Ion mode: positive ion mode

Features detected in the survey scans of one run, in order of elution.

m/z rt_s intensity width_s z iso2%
117.939 5 1.7e1 3 - -
410.808 5 2.0e0 4 - -
145.952 7 1.1e1 5 - -
128.034 7 5.1e0 7 - -
114.973 8 9.1e0 4 - -
118.942 8 7.1e0 5 - -
102.016 8 6.1e0 5 - -
241.890 9 1.0e1 4 - -
159.973 10 7.6e0 2 - -
111.970 11 3.0e0 5 - -
196.925 12 2.0e0 5 - -
186.962 12 2.3e1 8 - -
158.001 13 1.0e1 5 - -
112.955 13 6.1e0 7 - -
128.952 14 2.7e1 4 - -
154.970 14 7.9e0 3 - -
102.089 14 6.1e0 4 - -
145.931 14 1.9e1 6 - -
100.935 14 2.0e0 4 - -
142.958 15 9.1e0 3 - -
139.964 16 1.3e1 4 - -
118.940 16 6.1e0 7 - -
149.026 16 3.0e0 3 - -
102.014 17 7.1e0 4 - -
130.004 18 4.5e0 3 - -
187.964 18 3.0e0 5 - -
137.960 19 2.0e0 3 - -
126.962 21 6.1e0 5 - -
111.027 21 4.1e0 5 - -
186.962 22 2.6e1 3 - -
241.893 22 7.1e0 4 - -
102.013 22 4.1e0 5 - -
159.972 23 8.5e0 4 - -
114.964 25 8.1e0 4 - -
100.932 25 4.1e0 4 - -
143.960 26 2.0e1 8 - -
111.972 26 3.0e0 5 - -
299.081 26 2.0e0 5 - -
115.956 26 5.1e0 3 - -
118.943 27 8.6e0 7 - -
